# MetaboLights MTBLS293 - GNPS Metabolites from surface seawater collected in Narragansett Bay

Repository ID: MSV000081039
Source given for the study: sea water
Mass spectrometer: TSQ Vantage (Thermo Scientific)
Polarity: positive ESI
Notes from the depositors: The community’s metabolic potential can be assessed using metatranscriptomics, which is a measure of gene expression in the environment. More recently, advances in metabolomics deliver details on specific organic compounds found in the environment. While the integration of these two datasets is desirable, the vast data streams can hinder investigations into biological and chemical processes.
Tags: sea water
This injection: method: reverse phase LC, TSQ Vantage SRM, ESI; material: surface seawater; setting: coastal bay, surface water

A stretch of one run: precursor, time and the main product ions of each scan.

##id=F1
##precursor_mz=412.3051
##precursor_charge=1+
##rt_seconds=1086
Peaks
141.0633 / 62
147.0403 / 34
148.8595 / 33
157.0489 / 48
171.0135 / 56
173.1116 / 45
183.0470 / 122
197.1469 / 37
201.0761 / 148
210.9549 / 45
219.0884 / 313
221.0692 / 37
223.2076 / 43
229.2512 / 68
233.1247 / 75
237.0893 / 86
239.1477 / 63
243.2960 / 65
245.0498 / 87
251.1008 / 217
259.1021 / 54
263.2722 / 155
281.1517 / 323
299.1856 / 999
307.0054 / 37
313.1028 / 102
317.0609 / 494
331.2130 / 183
349.0926 / 418
366.9139 / 743
374.1786 / 39
375.9438 / 49
393.2110 / 41
394.1306 / 615
395.0444 / 61
406.2921 / 33

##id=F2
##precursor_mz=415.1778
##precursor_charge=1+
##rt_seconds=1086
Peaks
132.9634 / 56
173.9943 / 51
188.9953 / 77
201.2566 / 51
211.2483 / 44
215.2162 / 65
221.2422 / 62
223.1840 / 45
232.0034 / 49
238.0765 / 35
239.2630 / 84
245.0814 / 42
251.1410 / 47
263.2821 / 95
271.0726 / 132
277.0413 / 40
281.1714 / 268
299.1700 / 876
301.0428 / 69
311.2733 / 36
315.3321 / 110
317.0620 / 999
329.2836 / 41
333.1628 / 54
335.1100 / 734
336.0182 / 35
339.2769 / 76
351.1653 / 72
353.3066 / 46
365.3847 / 42
369.0724 / 166
369.6864 / 61
371.2417 / 71
396.6693 / 156
397.2145 / 431
398.3104 / 60

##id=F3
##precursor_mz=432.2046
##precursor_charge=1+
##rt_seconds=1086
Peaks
209.1755 / 122
214.1056 / 90
215.0987 / 87
221.1250 / 220
222.0600 / 135
263.3266 / 90
269.1398 / 114
299.0079 / 235
302.0992 / 76
305.0878 / 77
307.3548 / 122
315.1221 / 85
316.3695 / 130
317.1859 / 768
328.2672 / 221
334.0386 / 999
334.9740 / 738
337.0011 / 133
351.2909 / 937
352.1018 / 974
361.1935 / 210
369.1874 / 450
370.2673 / 87
372.1677 / 124
373.2806 / 100
375.3060 / 146
383.8476 / 181
385.2651 / 65
386.1670 / 161
387.0814 / 115
395.3886 / 174
396.6827 / 159
404.2657 / 94
413.2274 / 156
414.2452 / 300
415.0319 / 621

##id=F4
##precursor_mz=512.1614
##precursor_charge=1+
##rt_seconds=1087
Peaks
211.2683 / 165
221.1670 / 227
231.9510 / 24
261.2385 / 72
264.9481 / 64
274.3385 / 103
276.1503 / 145
282.1507 / 69
290.1691 / 90
307.3683 / 72
318.9748 / 28
325.1721 / 122
329.1812 / 229
331.3681 / 52
381.3912 / 108
405.0918 / 161
406.2925 / 29
415.9761 / 61
417.1042 / 139
429.2066 / 62
430.4022 / 95
436.1970 / 60
444.2479 / 48
453.8614 / 52
459.0088 / 147
463.2813 / 25
465.8158 / 72
471.1014 / 999
472.0843 / 155
472.8618 / 74
477.0869 / 93
487.9701 / 23
493.5255 / 268
494.1873 / 410
494.6933 / 148

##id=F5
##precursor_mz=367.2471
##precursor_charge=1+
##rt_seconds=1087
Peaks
263.1761 / 23
281.0935 / 100
299.1445 / 289
313.1817 / 41
317.1162 / 83
331.1710 / 154
335.2327 / 34
348.9720 / 999

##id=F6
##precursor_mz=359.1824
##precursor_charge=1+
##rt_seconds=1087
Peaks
154.9635 / 20
165.0088 / 26
188.2317 / 22
193.0847 / 25
197.0711 / 47
213.9877 / 21
223.0806 / 31
225.0710 / 23
239.1515 / 38
241.2341 / 26
251.0682 / 637
252.2444 / 97
267.1298 / 26
272.0726 / 26
276.2895 / 28
277.0054 / 41
287.1296 / 24
290.1598 / 95
295.0213 / 31
299.2052 / 66
301.2777 / 47
303.2570 / 100
305.1764 / 29
313.1183 / 38
317.1779 / 69
317.9178 / 22
323.2257 / 83
327.1573 / 57
331.3127 / 23
340.2095 / 47
341.1341 / 999
342.2578 / 75

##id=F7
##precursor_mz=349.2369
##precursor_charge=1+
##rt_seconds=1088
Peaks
145.0255 / 30
157.0923 / 35
159.0517 / 28
163.1866 / 26
171.1034 / 24
177.0621 / 27
183.0187 / 34
185.0371 / 32
193.1263 / 39
197.2068 / 27
209.2017 / 38
217.0671 / 42
225.0961 / 37
233.0965 / 29
236.9871 / 33
239.2710 / 65
240.7545 / 28
249.0028 / 36
257.2412 / 73
264.7126 / 27
275.1687 / 65
277.0325 / 26
281.2046 / 130
285.2279 / 33
287.2350 / 37
295.2171 / 79
299.1412 / 710
301.2871 / 26
303.1719 / 82
305.2062 / 35
313.1869 / 187
317.2021 / 425
331.1889 / 999
331.9903 / 25
333.0242 / 48
339.8071 / 29

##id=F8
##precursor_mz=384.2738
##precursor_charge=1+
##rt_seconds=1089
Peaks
134.1654 / 36
145.1538 / 37
151.9089 / 26
152.9993 / 67
183.1014 / 29
197.1270 / 31
199.2010 / 82
203.0158 / 49
218.9940 / 132
239.2780 / 27
242.9834 / 57
250.3106 / 22
250.9492 / 229
263.1942 / 61
271.9896 / 36
274.2327 / 37
277.0741 / 31
279.1587 / 23
281.1577 / 124
295.1976 / 25
299.1425 / 639
302.9542 / 84
311.3046 / 33
313.1073 / 198
315.0272 / 24
317.0964 / 999
320.0018 / 24
320.9580 / 102
331.2067 / 360
338.3474 / 68
339.2192 / 25
342.8037 / 34
348.8707 / 930
365.3022 / 30
366.3930 / 230
367.0714 / 220

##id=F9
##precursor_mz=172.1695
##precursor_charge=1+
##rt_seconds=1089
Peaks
88.9011 / 20
116.0475 / 402
130.0578 / 999
155.0372 / 25

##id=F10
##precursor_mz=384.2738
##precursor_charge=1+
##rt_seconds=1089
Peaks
152.8316 / 48
154.1531 / 102
169.1428 / 68
185.1416 / 46
209.0956 / 66
216.2682 / 51
219.1950 / 55
220.0714 / 134
234.1390 / 54
239.2154 / 103
244.2616 / 58
248.1477 / 61
255.0771 / 69
257.2014 / 42
257.7151 / 45
266.8181 / 40
277.1371 / 47
281.2288 / 44
282.3237 / 123
291.0881 / 48
293.1201 / 163
297.2158 / 82
298.8372 / 43
299.9735 / 71
313.7391 / 66
314.2953 / 62
318.1556 / 590
325.2786 / 85
332.2246 / 246
348.7305 / 83
350.3797 / 86
353.3294 / 48
357.3358 / 60
367.1273 / 999
367.8721 / 301
376.2289 / 56

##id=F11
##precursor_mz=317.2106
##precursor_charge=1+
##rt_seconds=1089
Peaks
120.9515 / 38
129.0207 / 50
131.0591 / 60
133.1445 / 32
142.8912 / 39
144.9261 / 57
147.1108 / 54
157.0849 / 30
159.1078 / 22
160.9900 / 21
167.0866 / 42
170.9638 / 32
173.0984 / 50
174.9374 / 72
177.0506 / 42
181.1517 / 25
183.1160 / 119
185.0500 / 52
199.2483 / 73
203.2094 / 28
209.1104 / 138
217.0827 / 33
225.1580 / 22
227.0469 / 256
237.1687 / 26
245.1358 / 136
247.1582 / 31
255.2062 / 43
263.0338 / 36
265.2692 / 35
273.0560 / 23
275.1031 / 41
277.0776 / 38
283.2125 / 144
287.1555 / 22
301.1656 / 999

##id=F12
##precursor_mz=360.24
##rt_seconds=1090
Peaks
118.0793 / 101
137.1154 / 31
187.1592 / 43
187.9928 / 30
197.2403 / 39
200.1874 / 227
227.2223 / 29
245.2520 / 50
251.2288 / 206
252.0023 / 104
253.3020 / 61
267.2052 / 66
278.2906 / 292
279.2913 / 129
284.0361 / 32
285.3491 / 45
290.3285 / 45
292.1664 / 46
296.1857 / 47
297.1595 / 90
300.1803 / 65
307.1071 / 92
312.2437 / 54
314.0806 / 36
315.2917 / 104
318.2222 / 70
319.1372 / 31
324.1180 / 98
330.1966 / 45
331.1954 / 190
333.1751 / 48
339.2831 / 54
341.2020 / 121
342.2469 / 999
342.9647 / 677
351.2007 / 73

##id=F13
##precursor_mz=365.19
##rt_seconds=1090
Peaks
132.9979 / 38
148.9771 / 37
171.0653 / 23
177.1328 / 48
181.1531 / 72
198.9351 / 69
203.1940 / 49
217.1693 / 36
219.1036 / 59
240.7291 / 24
249.0860 / 30
251.2571 / 27
253.0113 / 38
283.3269 / 33
287.1818 / 78
290.3527 / 24
291.2524 / 22
294.0627 / 29
295.3533 / 28
300.9869 / 24
305.0488 / 55
311.2762 / 47
313.1177 / 44
321.3434 / 24
323.7545 / 51
328.1668 / 26
329.1460 / 207
330.3003 / 36
333.1429 / 188
334.0993 / 29
346.1659 / 21
347.1649 / 999
355.9849 / 22

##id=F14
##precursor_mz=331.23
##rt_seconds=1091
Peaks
121.0562 / 30
137.0994 / 31
145.1199 / 52
153.0194 / 31
161.2067 / 32
171.1503 / 50
185.2067 / 37
186.9897 / 57
189.1123 / 62
191.0379 / 41
195.0505 / 29
197.0924 / 62
200.9760 / 66
203.1434 / 59
205.2594 / 66
215.2045 / 95
217.1266 / 82
221.2269 / 30
222.9986 / 31
229.1607 / 37
232.9558 / 30
235.1207 / 32
239.0765 / 75
241.0873 / 51
249.2707 / 62
253.0978 / 93
257.2020 / 36
263.2299 / 149
267.2249 / 58
271.1860 / 93
277.2293 / 44
281.2062 / 401
285.0162 / 69
295.2991 / 201
299.1743 / 887
313.2123 / 999

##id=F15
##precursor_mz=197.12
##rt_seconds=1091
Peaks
106.9893 / 25
133.0901 / 25
135.0242 / 548
137.0245 / 34
141.0296 / 24
151.0760 / 24
155.0301 / 62
155.9183 / 22
160.9946 / 162
165.0399 / 40
169.0721 / 35
179.0462 / 999

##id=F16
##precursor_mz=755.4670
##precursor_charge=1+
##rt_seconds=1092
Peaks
308.1676 / 169
343.2259 / 45
389.2052 / 351
401.0732 / 103
405.2705 / 302
417.2397 / 94
419.3616 / 71
629.2285 / 99
650.6938 / 36
657.2500 / 21
675.1002 / 144
677.7008 / 115
697.4144 / 105
701.4883 / 157
705.2730 / 284
719.1414 / 214
724.1932 / 75
737.1247 / 999
738.0123 / 158

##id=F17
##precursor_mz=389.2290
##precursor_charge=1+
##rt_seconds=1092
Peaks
169.1577 / 32
181.0461 / 30
196.9870 / 33
212.0303 / 42
219.1987 / 145
220.1120 / 135
221.1230 / 48
221.9724 / 179
227.0096 / 36
252.1976 / 31
274.1726 / 215
281.1459 / 37
291.2090 / 153
292.1206 / 306
299.1101 / 57
313.3484 / 76
314.2071 / 57
316.1194 / 33
319.1433 / 321
320.1272 / 746
321.1764 / 63
326.1896 / 43
327.0416 / 67
330.1643 / 31
331.3443 / 35
339.1585 / 27
340.2373 / 110
342.0092 / 28
344.8974 / 99
357.2413 / 32
358.1151 / 180
360.2841 / 438
371.1844 / 333
372.1408 / 999
373.3202 / 58
381.2673 / 57

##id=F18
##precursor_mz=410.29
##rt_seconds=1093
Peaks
152.9786 / 245
197.0664 / 199
199.2375 / 89
201.1281 / 215
202.9319 / 179
209.1520 / 119
213.1092 / 198
219.1027 / 319
225.1596 / 299
231.2294 / 122
239.1451 / 157
241.2368 / 271
243.0316 / 148
251.2319 / 213
261.1543 / 340
263.1324 / 258
281.2660 / 613
295.2396 / 149
297.2972 / 205
299.2770 / 999
311.0953 / 119
313.1968 / 273
315.3299 / 245
317.0753 / 937
323.2276 / 244
331.1678 / 229
341.1584 / 657
347.1836 / 358
348.9464 / 590
350.1177 / 91
357.4059 / 99
365.1080 / 261
368.3138 / 89
374.4397 / 103
375.1289 / 322
392.2207 / 985

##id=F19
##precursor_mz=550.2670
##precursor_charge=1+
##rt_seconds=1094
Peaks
231.1567 / 157
237.9599 / 56
244.0572 / 225
246.2164 / 139
250.9969 / 145
294.1531 / 247
345.2088 / 141
354.2350 / 212
395.0000 / 59
398.8535 / 162
399.4463 / 111
407.7757 / 90
411.0329 / 322
417.3629 / 91
432.4517 / 86
435.3602 / 81
437.3270 / 247
441.5144 / 380
452.2173 / 355
453.1960 / 101
463.0374 / 323
465.2500 / 34
469.5121 / 747
470.0370 / 402
486.1624 / 274
487.1951 / 95
489.5065 / 386
491.5340 / 161
505.3990 / 270
513.3120 / 295
513.8688 / 112
514.9556 / 999
531.7412 / 288
532.3245 / 419
533.2471 / 350
541.7540 / 443

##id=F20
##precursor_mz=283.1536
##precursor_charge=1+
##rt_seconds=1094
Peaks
125.0738 / 32
134.0760 / 55
135.1192 / 21
173.0309 / 28
205.0111 / 268
210.2675 / 25
211.1503 / 55
223.0365 / 999
237.2025 / 62
238.1468 / 43
239.0976 / 22
241.0940 / 48
246.7657 / 33
247.2791 / 114
255.1271 / 51
264.1411 / 30
265.1289 / 454

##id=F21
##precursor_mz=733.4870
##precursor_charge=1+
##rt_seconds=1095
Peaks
301.0833 / 30
342.8007 / 82
359.1598 / 96
375.3750 / 310
399.1240 / 429
480.2786 / 686
498.9507 / 76
513.3625 / 112
545.1075 / 66
574.9651 / 76
579.1346 / 66
581.2071 / 46
586.8334 / 21
645.5698 / 144
657.3022 / 77
666.0485 / 57
672.9505 / 119
675.3828 / 63
687.3466 / 160
696.7863 / 300
698.2228 / 264
700.5439 / 255
715.2914 / 999
716.1323 / 653

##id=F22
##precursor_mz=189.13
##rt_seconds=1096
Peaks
94.9319 / 29
104.9004 / 22
106.9051 / 60
118.9857 / 127
129.0920 / 51
131.1302 / 47
133.0886 / 94
143.1716 / 124
144.9579 / 170
147.0236 / 523
147.9886 / 115
156.1737 / 78
156.9063 / 114
159.0099 / 102
161.0817 / 96
170.9506 / 999
174.1072 / 65

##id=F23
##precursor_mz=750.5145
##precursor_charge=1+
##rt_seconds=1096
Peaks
277.1534 / 233
295.1667 / 53
297.0045 / 792
339.0833 / 33
385.3724 / 252
397.3832 / 525
405.2386 / 999
457.4205 / 275
486.1137 / 194
507.3167 / 425
557.1541 / 303
603.5000 / 60
615.2567 / 315
630.0852 / 523
653.1937 / 88
715.3007 / 586
733.4526 / 552
734.0313 / 116

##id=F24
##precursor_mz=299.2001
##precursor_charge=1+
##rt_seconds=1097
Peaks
131.0604 / 36
133.0338 / 53
143.0503 / 40
144.9427 / 38
156.9496 / 48
158.9917 / 52
161.0850 / 28
169.1353 / 34
171.1117 / 103
181.0165 / 33
185.0726 / 119
186.9946 / 35
193.0908 / 41
195.1430 / 30
197.0619 / 165
199.0369 / 120
201.1588 / 31
205.0567 / 32
207.0357 / 48
211.1282 / 134
213.0767 / 83
215.1769 / 42
219.1029 / 35
221.1234 / 85
225.1006 / 69
227.1355 / 42
229.0913 / 177
235.2958 / 29
237.1160 / 90
239.1445 / 128
243.1970 / 52
253.1586 / 165
257.1539 / 87
263.1707 / 426
271.1273 / 63
281.1678 / 999

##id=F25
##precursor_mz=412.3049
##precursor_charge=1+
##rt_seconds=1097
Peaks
129.1031 / 118
134.9797 / 56
143.1864 / 91
180.8646 / 58
183.1304 / 69
189.0553 / 63
198.8076 / 63
201.0603 / 86
217.2381 / 147
231.0885 / 197
251.3175 / 166
252.2392 / 63
261.0790 / 129
271.1287 / 72
279.0554 / 305
297.2401 / 230
300.8847 / 77
302.2438 / 171
311.1986 / 507
318.2885 / 57
325.3155 / 78
329.2621 / 999
331.2320 / 60
339.2292 / 57
343.2644 / 333
344.9664 / 54
347.0374 / 277
350.9977 / 61
361.3591 / 639
367.9805 / 115
368.8699 / 98
376.3011 / 76
379.0322 / 101
395.9641 / 68
397.1872 / 141
405.1731 / 64

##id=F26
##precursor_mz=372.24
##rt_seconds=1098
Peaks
128.9580 / 179
147.0840 / 428
156.8503 / 159
161.1516 / 117
162.9792 / 172
181.0576 / 125
185.0846 / 138
199.1925 / 340
221.1616 / 144
227.0135 / 466
243.1597 / 187
245.0310 / 134
259.1121 / 716
260.1147 / 146
265.1947 / 201
267.1249 / 281
288.2430 / 147
301.2396 / 360
303.2252 / 141
306.2755 / 118
308.9431 / 379
311.3672 / 110
312.9592 / 217
318.9773 / 359
321.1964 / 408
327.1426 / 324
331.2973 / 247
336.1759 / 171
337.1886 / 378
339.9235 / 147
342.1583 / 139
344.2757 / 206
349.0395 / 109
354.0919 / 999
354.7394 / 262
355.2408 / 451

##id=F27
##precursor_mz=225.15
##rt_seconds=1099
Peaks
83.0042 / 48
100.0043 / 999
109.0910 / 22
122.9595 / 22
126.0474 / 96
143.0637 / 113
151.1099 / 30
164.9710 / 34
175.0966 / 21
179.0949 / 36
183.9447 / 40
189.1749 / 36
193.0783 / 47
203.9815 / 25
207.1177 / 579

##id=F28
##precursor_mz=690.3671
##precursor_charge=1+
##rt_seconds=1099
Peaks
206.9923 / 237
213.1145 / 55
219.2184 / 57
265.2151 / 259
320.8859 / 48
329.2602 / 211
341.2950 / 116
346.0536 / 74
348.8815 / 348
405.3895 / 470
415.2939 / 229
421.9640 / 87
474.4409 / 60
493.3159 / 743
531.6868 / 228
537.7137 / 66
543.3648 / 121
563.7851 / 60
569.4659 / 69
571.2158 / 67
587.2804 / 81
604.9865 / 112
615.6237 / 124
622.9222 / 216
631.4166 / 81
645.0331 / 98
646.2831 / 52
653.9125 / 90
654.6667 / 21
655.2120 / 38
658.7139 / 280
671.4711 / 153
672.2058 / 999
680.1990 / 220

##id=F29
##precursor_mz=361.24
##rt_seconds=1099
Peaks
118.0942 / 37
129.1196 / 57
133.1470 / 33
145.0538 / 31
147.0705 / 32
149.0790 / 29
162.9066 / 36
173.1945 / 38
193.1954 / 45
203.2328 / 45
205.1117 / 74
211.1662 / 31
212.9466 / 65
215.1788 / 40
223.1660 / 55
231.1766 / 42
235.0919 / 45
245.1284 / 50
251.1749 / 72
252.1320 / 36
253.0947 / 49
257.2697 / 28
265.1469 / 60
269.1125 / 100
278.2015 / 41
279.1109 / 71
280.2671 / 38
287.2862 / 67
297.2159 / 53
307.2446 / 132
311.2337 / 101
315.2534 / 34
325.2213 / 444
329.0862 / 222
342.0942 / 29
343.1129 / 999

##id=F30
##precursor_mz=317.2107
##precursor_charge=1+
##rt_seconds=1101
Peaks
123.0559 / 27
157.1535 / 33
184.0973 / 24
185.1646 / 34
198.2165 / 33
203.2574 / 21
204.8813 / 27
206.0751 / 104
211.0922 / 23
220.2604 / 22
224.2497 / 23
226.0293 / 41
230.2811 / 81
236.0688 / 28
237.2659 / 23
240.1888 / 25
255.2505 / 47
264.1312 / 114
266.1191 / 40
267.8684 / 36
272.2698 / 40
273.0105 / 48
281.2964 / 24
282.2675 / 186
286.1106 / 36
290.1579 / 46
300.2132 / 999
300.9732 / 68

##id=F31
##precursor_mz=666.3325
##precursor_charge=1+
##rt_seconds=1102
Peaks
209.0703 / 46
241.0087 / 75
252.8409 / 46
259.1337 / 174
265.1426 / 42
276.7275 / 78
332.4128 / 42
344.3152 / 47
345.0554 / 578
363.0698 / 180
406.1841 / 189
411.0980 / 45
431.0027 / 414
434.3703 / 93
448.5508 / 137
449.0511 / 999
461.3629 / 68
463.5055 / 38
476.3371 / 43
498.7293 / 96
513.3336 / 53
516.7838 / 305
534.9689 / 508
550.9116 / 76
564.1483 / 48
571.5204 / 62
586.6596 / 71
603.0504 / 301
607.5525 / 112
621.1506 / 382
623.4733 / 39
629.6335 / 197
630.3311 / 83
647.2098 / 227
648.0139 / 373
648.9459 / 157

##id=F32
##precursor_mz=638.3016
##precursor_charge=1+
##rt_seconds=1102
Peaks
277.0465 / 24
344.9297 / 82
363.0868 / 26
430.9864 / 87
449.0868 / 20
498.7408 / 20
516.9777 / 120
534.9325 / 241
603.0569 / 102
620.9567 / 999

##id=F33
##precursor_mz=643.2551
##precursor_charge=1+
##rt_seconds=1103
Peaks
195.1474 / 28
213.0711 / 36
281.1024 / 321
282.2397 / 22
298.9863 / 110
343.3600 / 21
367.1093 / 645
385.1082 / 697
397.2861 / 20
446.2327 / 20
453.1314 / 999
469.3301 / 26
471.1123 / 837
539.1705 / 923
557.1902 / 801
583.1152 / 40
599.2479 / 21
607.4075 / 34
624.5828 / 27
625.1832 / 98

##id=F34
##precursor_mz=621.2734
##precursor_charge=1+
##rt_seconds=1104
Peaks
240.9702 / 26
258.8932 / 156
261.3225 / 22
275.9474 / 30
277.0022 / 134
327.1058 / 36
343.0956 / 51
344.7802 / 313
362.7786 / 252
397.0420 / 109
412.7939 / 25
431.2645 / 110
449.0272 / 222
465.1769 / 37
506.0757 / 22
511.1434 / 28
516.8890 / 360
531.2828 / 29
534.9238 / 999
535.5223 / 23
539.8708 / 81
549.2694 / 64
553.4628 / 48
561.1666 / 66
563.4843 / 118
574.9828 / 21
585.2832 / 43
603.0055 / 466

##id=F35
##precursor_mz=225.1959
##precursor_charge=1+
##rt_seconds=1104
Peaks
82.9642 / 36
99.9810 / 999
101.0196 / 748
125.9858 / 78
126.9211 / 68
143.1297 / 85
144.0782 / 106
170.0703 / 30
184.9368 / 51
198.0595 / 33
202.7619 / 26
208.1225 / 85
209.0713 / 29

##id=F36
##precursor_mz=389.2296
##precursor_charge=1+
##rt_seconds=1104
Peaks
148.9820 / 30
190.0219 / 20
211.1439 / 82
219.0117 / 191
221.1124 / 190
228.1158 / 22
236.2040 / 21
243.0598 / 37
243.9784 / 40
261.0648 / 28
273.1485 / 327
279.0940 / 29
285.2606 / 72
287.2059 / 132
291.3025 / 283
299.2152 / 44
303.2042 / 26
313.2159 / 84
319.1016 / 910
320.0120 / 34
325.8964 / 29
330.2297 / 29
339.1533 / 128
343.0980 / 169
353.1890 / 30
357.2951 / 320
359.1969 / 521
371.3515 / 999
379.7928 / 50

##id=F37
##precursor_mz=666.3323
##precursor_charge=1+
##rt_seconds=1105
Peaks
240.8259 / 279
259.0534 / 391
259.9553 / 104
276.9016 / 98
326.6804 / 199
328.0197 / 61
344.8938 / 845
345.9948 / 358
355.3470 / 69
363.1054 / 230
364.0122 / 55
412.3806 / 59
428.8957 / 70
430.9233 / 642
432.2015 / 341
448.9882 / 420
450.0893 / 575
461.1829 / 65
511.1524 / 64
517.0414 / 263
517.6601 / 56
518.2292 / 163
534.8956 / 999
535.8905 / 163
536.4471 / 95
545.4340 / 70
596.4692 / 79
603.0112 / 319
603.9866 / 87
621.1072 / 471
621.9117 / 261
629.2263 / 64
631.0880 / 74
649.4164 / 250
650.2880 / 51
657.7880 / 124

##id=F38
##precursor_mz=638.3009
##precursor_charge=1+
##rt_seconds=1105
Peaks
276.9838 / 21
286.0521 / 27
305.2814 / 43
341.0466 / 29
345.1187 / 59
346.0073 / 82
363.9383 / 39
372.8998 / 53
388.9798 / 37
405.9893 / 29
432.2104 / 130
448.9701 / 47
511.0312 / 27
518.1803 / 47
535.0124 / 36
535.9168 / 426
567.3258 / 38
592.9630 / 89
602.8630 / 25
603.9382 / 302
604.5464 / 44
621.1859 / 160
621.8826 / 999

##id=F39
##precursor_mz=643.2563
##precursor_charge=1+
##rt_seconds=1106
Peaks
213.0218 / 120
269.2479 / 23
281.1131 / 485
282.0979 / 81
283.3290 / 31
299.1804 / 200
300.0438 / 69
301.2107 / 29
307.2504 / 31
367.0492 / 843
368.0384 / 578
385.1089 / 999
386.1650 / 339
390.4800 / 76
400.9531 / 26
428.2330 / 46
453.2131 / 879
454.0444 / 432
457.5169 / 78
471.2617 / 347
472.2030 / 404
475.4911 / 69
539.2047 / 780
540.2015 / 920
541.2859 / 103
545.5912 / 54
552.2515 / 43
557.2905 / 477
558.1576 / 707
559.4935 / 39
598.2954 / 25
613.4979 / 36
626.1675 / 222
626.9879 / 127
634.8207 / 63

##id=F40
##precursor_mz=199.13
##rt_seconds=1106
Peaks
68.9028 / 83
70.0993 / 35
70.9424 / 41
72.0705 / 40
78.8922 / 54
80.9444 / 98
82.0237 / 38
82.9336 / 252
83.9525 / 54
86.0402 / 52
92.9049 / 109
94.8851 / 136
96.9942 / 200
98.0192 / 58
100.0568 / 83
107.0935 / 75
107.9651 / 48
110.9357 / 78
114.9895 / 41
117.0523 / 52
121.0367 / 315
122.0986 / 58
124.0185 / 44
125.1376 / 107
129.1077 / 159
130.9995 / 142
135.0334 / 52
139.0188 / 39
142.9681 / 119
148.9741 / 784
157.1541 / 170
157.9709 / 408
163.1237 / 225
166.9177 / 571
171.1017 / 169
180.9890 / 999
